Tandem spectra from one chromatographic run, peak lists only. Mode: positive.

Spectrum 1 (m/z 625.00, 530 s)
(84.9599, 550) | (98.9619, 203) | (100.0761, 202) | (119.0865, 153) | (124.0877, 120) | (128.0624, 124) | (143.0875, 125) | (201.0470, 478) | (269.1924, 285) | (279.0949, 486) | (301.0758, 152) | (319.2253, 463) | (321.2405, 245) | (327.1573, 489) | (328.3212, 112) | (337.1155, 144) | (337.1797, 176) | (343.1317, 276) | (509.2367, 141) | (511.2527, 999) | (512.2557, 216) | (606.3323, 188)

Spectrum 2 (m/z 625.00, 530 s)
(84.9599, 559) | (98.9624, 196) | (100.0763, 288) | (119.0862, 136) | (124.0876, 121) | (128.0610, 119) | (143.0863, 158) | (201.0468, 458) | (213.1283, 127) | (269.1911, 158) | (279.0944, 498) | (301.0758, 168) | (312.3272, 168) | (319.2252, 418) | (321.2415, 261) | (327.1573, 607) | (328.3199, 245) | (337.1169, 120) | (343.1323, 236) | (509.2380, 135) | (511.2523, 999) | (512.2566, 274)

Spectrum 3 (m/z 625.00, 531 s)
(84.9601, 594) | (98.9615, 165) | (100.0759, 370) | (124.0871, 126) | (128.0625, 129) | (143.0867, 185) | (201.0470, 528) | (213.1270, 116) | (279.0938, 588) | (280.0981, 108) | (301.0761, 212) | (312.3271, 474) | (319.2249, 466) | (321.2396, 232) | (327.1570, 617) | (328.3203, 407) | (333.2040, 115) | (335.2184, 129) | (343.1317, 160) | (509.2413, 106) | (511.2521, 999) | (512.2554, 236)

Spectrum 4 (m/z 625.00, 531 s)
(84.9600, 630) | (91.0549, 119) | (98.9615, 235) | (100.0760, 486) | (124.0880, 151) | (128.0615, 123) | (143.0858, 176) | (201.0463, 526) | (279.0945, 627) | (301.0759, 219) | (312.3268, 999) | (313.3304, 182) | (319.2246, 475) | (321.2406, 280) | (327.1566, 536) | (328.3212, 639) | (329.3253, 150) | (333.2039, 155) | (335.2201, 156) | (343.1316, 154) | (511.2520, 954) | (512.2547, 209)

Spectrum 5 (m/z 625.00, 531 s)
(84.9602, 454) | (95.0863, 84) | (98.9617, 157) | (100.0762, 378) | (124.0867, 97) | (128.0623, 108) | (143.0860, 100) | (201.0470, 353) | (229.1424, 79) | (279.0943, 387) | (301.0762, 140) | (312.3265, 999) | (313.3304, 209) | (319.2256, 350) | (321.2407, 195) | (327.1578, 402) | (328.3212, 503) | (329.3243, 95) | (333.2058, 97) | (343.1311, 94) | (511.2514, 564) | (512.2563, 122)

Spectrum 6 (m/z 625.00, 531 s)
(84.9600, 368) | (98.9618, 122) | (100.0762, 280) | (124.0877, 72) | (143.0851, 61) | (201.0468, 311) | (229.1414, 74) | (279.0941, 332) | (301.0767, 121) | (312.3270, 999) | (313.3305, 189) | (319.2250, 247) | (321.2408, 171) | (327.1574, 237) | (328.3224, 384) | (329.3250, 82) | (333.2048, 73) | (335.2195, 76) | (343.1346, 59) | (387.2732, 71) | (511.2520, 409) | (512.2538, 87)

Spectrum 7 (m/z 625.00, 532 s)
(84.9601, 402) | (91.0544, 69) | (95.0860, 60) | (98.9621, 143) | (100.0762, 296) | (124.0878, 71) | (128.0622, 61) | (201.0463, 289) | (279.0934, 295) | (301.0755, 138) | (312.3267, 999) | (313.3295, 195) | (319.2252, 292) | (321.2398, 158) | (327.1577, 198) | (328.3216, 370) | (329.3261, 71) | (333.2037, 64) | (335.2180, 78) | (387.2711, 105) | (511.2517, 433) | (512.2560, 95)

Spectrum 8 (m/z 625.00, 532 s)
(84.9602, 446) | (98.9619, 149) | (100.0761, 293) | (124.0882, 86) | (201.0467, 381) | (279.0936, 426) | (280.0987, 79) | (301.0769, 145) | (312.3270, 999) | (313.3311, 193) | (319.2247, 313) | (321.2407, 216) | (327.1576, 256) | (328.3214, 356) | (329.3244, 72) | (333.2056, 111) | (335.2185, 94) | (337.2347, 82) | (387.2715, 160) | (509.2373, 70) | (511.2519, 580) | (512.2546, 149)

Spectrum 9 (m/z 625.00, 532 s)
(84.9598, 624) | (91.0552, 113) | (98.9623, 243) | (100.0763, 382) | (124.0877, 124) | (201.0472, 560) | (279.0933, 606) | (280.0977, 114) | (291.1951, 99) | (301.0763, 230) | (312.3264, 999) | (313.3299, 178) | (319.2250, 443) | (321.2406, 329) | (327.1576, 443) | (328.3221, 302) | (333.2048, 152) | (335.2183, 147) | (387.2714, 293) | (437.2163, 145) | (511.2524, 964) | (512.2565, 244)

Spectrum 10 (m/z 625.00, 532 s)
(84.9601, 564) | (91.0545, 119) | (98.9621, 200) | (100.0756, 266) | (124.0883, 112) | (201.0470, 491) | (279.0939, 490) | (280.0997, 102) | (301.0764, 202) | (312.3267, 639) | (313.3318, 139) | (319.2251, 428) | (321.2397, 301) | (327.1563, 536) | (328.3210, 199) | (333.2034, 143) | (335.2204, 118) | (387.2719, 283) | (437.2154, 203) | (509.2383, 102) | (511.2527, 999) | (512.2549, 232)

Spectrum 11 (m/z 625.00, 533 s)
(84.9602, 534) | (98.9623, 174) | (100.0760, 220) | (124.0873, 108) | (128.0616, 119) | (201.0469, 439) | (279.0941, 530) | (280.0979, 97) | (283.2641, 248) | (301.0764, 210) | (312.3268, 382) | (319.2249, 361) | (321.2415, 300) | (327.1573, 711) | (328.1614, 126) | (328.3211, 138) | (333.2036, 121) | (335.2189, 104) | (387.2717, 227) | (437.2143, 268) | (511.2520, 999) | (512.2544, 230)

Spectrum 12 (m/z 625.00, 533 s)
(84.9598, 492) | (98.9612, 162) | (100.0762, 222) | (128.0616, 142) | (201.0473, 450) | (276.2697, 150) | (279.0939, 483) | (283.2635, 805) | (284.2682, 165) | (301.0764, 167) | (312.3270, 280) | (319.2248, 424) | (321.2403, 286) | (327.1574, 902) | (328.1596, 145) | (333.2027, 123) | (335.2196, 126) | (387.2726, 195) | (402.3577, 173) | (437.2147, 360) | (511.2519, 999) | (512.2559, 219)

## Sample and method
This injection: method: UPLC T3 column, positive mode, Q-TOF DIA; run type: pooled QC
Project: CoverCrop RootExudates LCMS/MS DIA
MassIVE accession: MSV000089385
